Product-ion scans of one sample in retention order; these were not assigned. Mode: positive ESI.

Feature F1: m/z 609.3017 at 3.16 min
123.055/59
151.081/52
167.000/59
208.035/62
244.073/58
245.009/56
249.157/56
258.058/66
261.110/52
265.101/49
268.149/49
279.166/51
281.128/89
284.145/100
323.134/44
335.657/60
337.103/47
339.164/66
355.187/44
363.105/48
365.138/62
371.163/62
435.521/55
452.180/53
453.510/63
456.698/47
469.104/86
473.529/96
483.140/53
484.130/48
545.786/48
566.130/59
574.205/42
591.367/60
606.237/58
607.198/68

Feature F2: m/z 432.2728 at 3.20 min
133.083/41
163.078/17
175.101/17
177.115/23
207.129/16
217.050/12
217.173/15
221.133/18
234.229/15
237.923/19
239.153/13
241.003/16
263.086/13
267.078/24
273.854/13
274.094/18
283.180/18
292.068/19
316.892/13
318.336/15
326.977/20
327.197/12
361.180/13
371.224/28
372.241/14
393.176/12
401.197/14
409.077/19
411.948/11
412.178/22
412.227/13
414.080/22
415.254/100
416.255/45
416.379/11
417.265/14

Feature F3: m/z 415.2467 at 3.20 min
119.002/34
133.087/35
149.024/25
151.993/25
177.114/100
197.062/27
213.112/27
221.133/21
222.144/31
223.138/27
231.060/27
236.079/24
250.088/28
252.066/24
257.141/29
265.098/26
274.150/27
285.150/24
304.977/22
309.187/22
310.196/25
332.238/22
338.112/35
355.139/24
361.116/30
371.230/22
372.802/38
390.143/31
394.203/25
396.035/24
401.093/29
407.769/25
412.218/24
413.209/57
413.263/27
413.319/22

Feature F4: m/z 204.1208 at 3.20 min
100.098/25
145.049/20
154.036/23
158.064/35
158.119/100
159.117/32
169.119/29
173.066/25
178.127/31
184.059/37
185.111/29

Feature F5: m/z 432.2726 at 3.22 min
135.019/32
175.077/19
177.119/16
207.109/20
208.026/18
221.142/17
224.088/21
225.078/21
233.067/22
245.071/16
247.098/24
265.140/16
283.094/22
284.066/18
289.079/28
290.279/29
312.194/24
313.095/13
321.094/19
325.141/21
331.104/22
354.977/11
371.075/25
384.210/9
386.155/29
391.178/13
412.680/8
415.254/100
415.430/6
416.262/15
417.078/6
417.241/13
418.364/17
422.694/8
428.270/16
429.882/24

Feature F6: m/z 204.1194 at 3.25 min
112.111/27
132.105/25
158.118/100
159.120/29
160.123/40
163.936/25
169.127/35
174.099/32
184.038/27
186.109/29
186.957/34
187.096/25
188.099/28
190.067/24
204.120/27

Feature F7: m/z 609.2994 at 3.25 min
111.043/66
166.091/87
177.116/66
189.042/72
223.025/70
231.038/77
250.136/98
267.117/59
267.157/100
271.159/70
283.144/72
289.174/66
307.168/62
322.136/64
325.151/62
328.855/62
350.096/57
353.082/67
359.076/74
366.046/93
367.170/82
369.175/61
377.258/64
396.918/59
415.024/56
436.439/67
482.169/67
517.863/61
545.131/62
570.224/66
571.285/56
574.305/77
587.227/64
591.319/56
591.367/66
593.378/67

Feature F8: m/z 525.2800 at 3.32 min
115.051/10
123.044/11
131.105/9
137.057/12
141.068/10
153.050/12
159.084/16
163.078/9
181.007/10
182.042/11
201.097/10
210.967/10
215.081/10
219.098/8
225.147/9
251.128/9
268.151/11
279.122/10
281.128/10
295.127/9
320.096/10
323.857/12
326.121/9
327.152/10
337.106/10
354.411/11
383.040/11
426.710/11
465.155/9
472.265/10
521.388/11
522.250/10
522.311/10
523.189/8
523.264/15
525.287/100

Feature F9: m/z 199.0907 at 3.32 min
95.088/20
97.062/15
123.083/19
140.044/17
155.108/17
156.076/23
159.977/31
169.137/29
173.081/24
179.108/18
182.962/26
183.137/14
197.120/31
199.095/100

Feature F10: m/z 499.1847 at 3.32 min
125.099/69
153.001/69
156.074/87
159.047/66
160.203/69
177.111/77
187.110/94
203.120/76
217.103/63
245.068/77
247.076/66
251.040/71
261.104/71
267.157/69
277.111/84
283.157/74
285.117/56
303.120/69
305.161/66
311.097/61
321.130/58
325.087/77
332.100/63
338.108/69
359.159/81
367.754/79
371.109/73
398.140/86
407.114/66
412.133/56
447.207/92
463.174/68
467.239/73
474.582/71
497.192/100
497.268/60

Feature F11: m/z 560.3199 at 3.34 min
77.937/14
125.064/17
133.090/17
141.069/23
142.023/23
153.124/17
195.119/16
196.085/19
199.070/17
213.069/22
214.116/17
221.124/18
227.080/17
230.050/19
233.070/15
257.176/15
283.151/15
283.174/17
305.151/17
319.157/16
331.155/17
337.105/17
388.062/18
394.207/15
411.213/15
472.183/25
511.519/23
515.140/21
543.302/80
544.306/50
545.285/28
546.764/17
547.359/16
547.639/27
557.285/16
560.324/100

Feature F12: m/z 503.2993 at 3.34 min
120.082/20
124.901/22
133.086/38
177.110/44
178.114/19
191.145/17
195.105/17
200.939/23
209.150/19
211.101/17
212.984/19
220.119/22
221.141/31
222.167/17
224.046/17
232.135/17
236.091/18
245.068/22
261.831/33
265.154/19
267.163/18
269.125/17
283.184/22
291.127/23
315.152/17
319.100/23
337.096/17
343.101/17
344.115/17
358.108/17
425.264/17
437.001/19
459.266/17
485.282/19
501.243/42
503.304/100

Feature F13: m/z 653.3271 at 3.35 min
191.043/14
213.822/10
261.085/11
265.146/9
267.160/12
273.136/11
297.145/9
307.145/10
309.169/9
313.010/9
324.144/11
338.101/8
339.182/9
345.135/8
349.170/11
351.170/10
389.275/9
395.207/11
407.223/12
409.193/10
481.165/13
525.240/9
555.548/10
558.216/11
564.379/11
566.675/9
569.303/13
572.746/10
617.368/9
630.059/10
633.395/9
635.396/11
644.845/17
651.186/15
651.284/9
653.335/100

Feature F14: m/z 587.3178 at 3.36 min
110.074/48
111.045/45
132.084/52
133.095/64
155.080/90
173.118/51
175.092/46
177.104/56
189.125/52
207.046/48
221.141/54
233.067/46
247.092/56
261.137/52
262.141/55
265.166/61
285.142/71
287.150/49
294.181/83
325.162/56
327.204/48
348.141/55
349.175/54
353.157/62
387.181/45
394.219/52
415.994/57
426.759/49
428.220/81
437.232/77
469.229/52
481.270/52
526.322/64
527.318/63
578.305/74
579.308/100

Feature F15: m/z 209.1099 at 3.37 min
103.053/25
105.040/23
132.089/24
149.055/20
149.092/22
150.105/19
151.045/29
151.069/28
163.104/23
183.094/38
183.140/17
193.120/22
195.128/24
206.167/16
207.097/27
209.112/100

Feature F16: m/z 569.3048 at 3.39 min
181.048/11
213.194/9
227.074/8
244.088/8
249.110/7
252.082/7
265.069/8
267.150/8
277.065/10
298.113/10
307.119/7
308.928/7
309.162/8
313.102/8
325.130/9
325.204/15
353.367/10
371.232/7
380.182/9
397.121/8
426.850/9
428.002/8
432.941/7
439.125/8
441.121/7
454.150/11
465.288/7
505.930/9
521.161/9
532.156/7
533.911/9
566.285/15
566.339/9
567.295/24
567.802/15
569.313/100

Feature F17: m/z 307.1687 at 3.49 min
116.987/55
132.102/38
153.033/36
169.062/37
188.105/54
195.101/47
201.007/41
210.110/56
217.152/43
219.912/36
230.077/45
241.210/51
252.088/50
254.136/59
261.078/51
265.007/35
273.028/43
277.012/46
279.073/34
283.079/54
290.143/39
291.183/100
292.164/40
301.138/47
304.804/80
305.085/43
305.132/61

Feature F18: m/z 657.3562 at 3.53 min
131.116/4
206.030/4
209.098/4
243.121/4
263.050/5
267.155/9
268.162/6
285.137/7
291.830/6
295.148/4
301.138/6
324.154/4
331.178/5
343.219/4
357.216/5
365.155/5
393.189/5
416.176/5
424.669/5
454.396/4
456.158/4
463.259/5
473.737/4
503.318/4
535.075/4
587.941/5
599.259/4
633.380/5
653.840/5
653.947/5
654.347/5
655.244/4
655.351/30
655.418/4
655.849/27
657.365/100

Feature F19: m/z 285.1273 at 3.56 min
163.147/9
165.095/8
199.076/10
199.096/11
212.102/13
212.865/11
223.088/10
241.084/14
243.233/13
246.860/2
265.140/10
266.145/9
267.117/4
267.211/4
267.924/12
268.273/8
283.149/22
285.131/100

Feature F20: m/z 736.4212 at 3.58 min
84.982/37
99.043/37
142.902/38
161.026/45
165.072/55
207.088/37
209.156/39
223.156/38
232.162/35
243.118/35
271.094/39
285.181/36
305.931/35
309.009/55
310.126/44
326.118/41
347.168/45
357.073/41
357.133/39
393.255/49
457.175/37
533.120/45
538.654/40
562.334/65
565.477/37
603.183/55
607.301/39
626.272/36
643.282/40
652.741/37
688.394/56
699.378/64
700.395/35
711.235/45
719.409/100
720.408/75

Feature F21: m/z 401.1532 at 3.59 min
117.073/23
151.099/28
167.070/44
170.941/27
173.070/38
186.090/27
199.098/30
202.067/38
208.099/39
217.087/72
219.128/27
230.108/56
241.139/24
252.123/44
274.134/33
294.683/28
296.154/43
317.374/23
318.162/23
318.677/43
324.821/35
330.136/27
339.101/26
348.048/28
350.104/23
350.194/28
351.128/46
382.106/23
383.145/40
383.178/27
393.209/100
393.708/66
394.208/39
394.711/25

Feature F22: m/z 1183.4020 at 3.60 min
180.232/9
181.042/6
184.192/5
185.042/7
278.146/4
300.158/7
309.083/4
311.080/4
319.082/5
330.261/4
341.963/5
385.150/6
401.189/6
421.194/5
441.142/6
442.133/6
537.924/7
539.056/4
552.185/8
552.526/7
572.156/6
598.232/5
602.354/8
602.567/5
603.206/100
604.200/32
605.214/6
606.193/5
608.243/5
733.154/8
910.773/5
915.753/5
922.143/5
1036.631/6
1058.333/5
1181.040/6

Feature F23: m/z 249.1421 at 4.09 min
109.099/8
137.053/10
187.074/7
205.114/10
205.162/9
211.068/3
229.086/13
230.234/6
231.066/10
235.046/6
247.107/10
247.129/8
247.154/9
249.143/100

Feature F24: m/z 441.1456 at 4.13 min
105.107/7
123.037/8
163.067/10
168.070/6
181.088/10
196.105/9
222.019/6
233.158/7
243.152/7
245.024/9
245.112/7
251.122/8
252.995/7
263.131/8
265.188/8
285.086/9
291.120/14
299.090/8
315.088/9
326.006/7
349.147/9
362.289/7
389.266/7
390.174/8
401.100/8
402.054/7
402.401/8
403.192/10
408.247/9
415.028/7
421.251/11
427.162/10
438.220/11
439.041/7
439.250/8
441.151/100

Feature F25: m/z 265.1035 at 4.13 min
104.063/13
105.071/47
109.105/73
111.045/47
115.057/66
118.057/47
119.050/75
131.041/55
139.073/33
145.067/51
146.038/47
146.072/31
147.057/61
151.074/52
156.054/54
157.057/41
171.960/52
172.052/61
173.062/66
175.040/55
183.105/29
190.062/45
192.100/45
201.860/36
203.068/61
205.084/100
206.087/48
217.082/52
220.172/53
234.147/57
235.095/16
236.109/45
249.195/39
263.128/57

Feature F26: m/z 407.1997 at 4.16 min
125.092/25
133.024/20
163.076/30
198.097/10
199.107/26
209.121/16
215.148/5
232.195/12
233.115/19
251.128/23
252.129/16
260.962/23
263.131/22
267.114/19
269.085/16
272.121/22
272.203/14
273.199/24
278.139/19
291.161/16
294.215/8
298.155/35
324.065/21
325.198/25
347.153/17
347.661/10
364.114/23
369.072/15
372.083/7
374.183/23
375.177/18
383.207/23
388.309/19
401.220/11
405.193/23
407.202/100

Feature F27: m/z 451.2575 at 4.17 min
93.069/14
135.028/13
137.057/12
139.047/12
157.100/17
165.054/12
165.108/12
181.080/13
189.124/12
209.078/14
227.891/17
229.782/20
245.138/13
249.182/12
251.077/13
278.046/16
311.199/16
323.223/13
362.198/12
375.211/14
383.086/13
386.006/12
391.205/14
394.194/15
407.186/12
408.183/14
409.127/13
413.395/12
419.223/15
426.146/16
434.254/15
447.161/13
449.152/19
449.252/38
449.521/12
451.261/100

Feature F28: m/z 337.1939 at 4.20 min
111.043/33
122.057/28
142.089/25
145.104/30
154.076/31
160.065/36
175.119/17
193.131/22
203.146/20
205.071/36
205.128/31
207.100/36
223.064/7
223.986/26
249.101/27
249.145/30
254.956/20
265.141/23
276.052/14
279.154/28
317.197/12
318.101/33
321.162/25
335.048/21
335.179/100
335.222/32

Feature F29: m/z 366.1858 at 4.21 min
87.105/74
96.034/64
99.043/51
137.094/50
158.117/60
165.087/75
167.108/53
177.053/57
181.080/65
183.097/49
204.951/67
219.066/69
231.053/49
232.138/61
238.080/61
238.771/100
250.151/58
251.169/94
253.176/54
262.057/50
291.147/50
292.194/53
295.781/54
306.129/64
312.781/63
318.169/69
322.129/67
325.191/57
340.091/69
347.179/50
347.680/49
348.196/50
349.144/54
349.192/71
351.185/50
355.116/72

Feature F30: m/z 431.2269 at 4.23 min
81.883/42
109.099/57
140.080/42
177.060/36
193.117/48
209.081/48
223.067/63
228.122/47
233.015/48
250.098/44
263.166/41
266.090/43
277.098/38
278.136/42
282.046/48
286.014/48
287.133/38
299.155/48
311.213/43
326.088/41
333.160/37
348.887/46
356.227/54
375.200/48
383.121/51
385.205/36
395.219/38
396.240/43
402.130/49
411.143/43
411.235/38
411.362/37
413.262/44
419.732/46
429.219/100
431.227/55

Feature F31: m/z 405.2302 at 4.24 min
133.081/65
139.111/58
145.106/67
153.057/73
160.128/75
191.772/92
208.118/100
212.079/60
233.067/55
249.072/67
261.146/57
261.175/73
290.682/70
293.185/53
314.208/72
319.157/52
331.190/65
337.106/62
341.988/67
347.105/70
349.192/68
353.183/58
360.216/87
368.315/72
371.143/52
385.123/50
385.224/68
389.190/58
401.687/55
403.179/65

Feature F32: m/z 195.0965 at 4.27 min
119.082/34
129.997/29
135.052/45
135.123/26
137.851/32
148.116/30
150.053/37
151.040/35
161.043/27
173.011/27
175.027/5
176.021/27
177.127/29
193.056/32
193.122/32
195.099/100

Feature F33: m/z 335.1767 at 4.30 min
93.071/61
111.070/46
123.002/36
124.082/61
167.071/43
182.846/49
190.128/28
191.065/39
192.065/46
200.226/30
207.077/78
211.149/55
223.097/39
241.158/20
271.937/43
287.244/31
295.853/66
305.701/54
309.775/45
312.890/39
314.367/8
316.092/49
332.289/61
333.163/100
333.215/39

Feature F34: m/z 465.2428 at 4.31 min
87.005/58
110.068/52
125.092/63
136.073/66
139.073/69
143.104/64
148.141/63
161.013/57
167.103/79
170.962/76
188.107/79
221.115/100
223.085/69
250.129/78
251.126/57
265.146/55
267.107/70
275.159/58
279.122/70
309.155/70
337.205/54
339.185/54
369.189/57
381.429/54
425.227/66
426.237/60
429.225/61
447.258/57
450.201/55
459.224/87
462.159/55
463.199/58
463.243/79
463.261/66
463.271/54
463.306/66

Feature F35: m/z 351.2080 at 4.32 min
141.116/18
151.033/20
151.106/19
160.130/21
166.060/17
166.099/19
169.085/16
169.129/21
201.044/16
206.977/20
207.134/16
228.835/16
245.158/17
247.176/25
254.124/18
269.073/20
269.108/16
271.822/17
279.086/20
290.075/16
291.151/16
291.198/17
293.144/17
307.196/20
311.357/17
318.137/15
321.715/17
330.677/15
340.940/18
346.716/15
349.122/17
349.195/100
349.232/35
349.267/23

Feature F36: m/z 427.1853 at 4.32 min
99.045/33
123.009/28
123.044/28
127.077/26
153.052/40
171.105/34
177.061/30
209.153/29
218.116/36
223.103/32
233.112/30
237.064/45
245.143/29
259.213/26
267.120/26
269.151/30
282.926/28
313.077/21
314.745/34
319.061/29
325.112/30
335.224/24
347.142/26
353.161/34
361.101/36
367.197/33
369.217/26
381.161/35
384.280/33
407.203/25
409.125/26
409.254/28
425.161/55
425.216/100
425.255/38
427.191/79

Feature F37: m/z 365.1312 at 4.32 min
133.129/4
144.056/8
153.033/6
167.073/8
168.072/6
185.130/5
189.031/7
191.111/8
192.943/5
204.069/6
209.830/7
243.106/5
263.163/5
273.067/5
276.045/4
278.219/6
278.275/6
281.135/7
301.218/4
313.172/5
317.842/5
327.986/5
329.180/5
331.180/6
338.186/4
345.205/5
348.178/5
350.205/5
363.141/7
363.179/6
363.218/8
365.136/100

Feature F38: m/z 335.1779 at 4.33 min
130.886/48
141.090/64
152.079/84
167.065/66
179.061/79
179.156/78
182.118/76
199.048/50
199.916/45
200.046/100
209.162/62
221.080/53
221.112/59
233.067/59
233.116/69
237.104/41
242.092/38
253.138/60
255.226/52
258.109/74
276.098/55
289.110/83
290.136/90
313.162/33
315.158/97
321.829/53
333.164/57
333.215/62

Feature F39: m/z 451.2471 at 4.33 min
147.077/38
158.994/34
221.115/37
221.213/42
225.108/38
234.150/42
239.122/42
251.125/43
253.046/49
253.284/37
263.128/61
263.163/51
267.153/49
282.113/47
285.093/62
292.164/35
296.240/47
319.185/34
331.117/50
333.099/38
335.162/37
341.236/38
387.129/41
389.117/53
392.178/38
407.235/51
417.265/49
418.270/50
431.158/38
431.231/54
432.196/39
433.198/37
435.155/37
435.246/53
435.276/39
449.257/100

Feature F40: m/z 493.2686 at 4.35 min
139.073/34
192.109/32
193.092/31
209.153/39
210.115/43
227.132/33
230.074/38
239.128/31
251.125/34
265.117/34
267.166/32
268.065/30
293.161/29
306.157/36
316.265/28
334.670/29
335.182/31
337.110/28
337.198/29
349.130/30
375.111/32
379.123/30
381.145/30
381.200/34
411.233/34
439.125/39
443.318/32
450.163/30
453.336/33
463.217/39
475.218/32
475.250/57
476.247/33
478.318/29
491.255/100
493.274/70

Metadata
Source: Homo sapiens
Instrument: maXis
Preparation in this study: Moist swabs (50% ethanol), extracted in ethanol-water (1:1); reverse-phase C18 LC, ESI positive, Bruker maXis Impact MS/MS.
This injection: extract: ethanol-water (1:1); method: electrospray ionization (positive), C18 reverse phase, maXis Impact; clinical group: healthy; material: skin swab
Dataset: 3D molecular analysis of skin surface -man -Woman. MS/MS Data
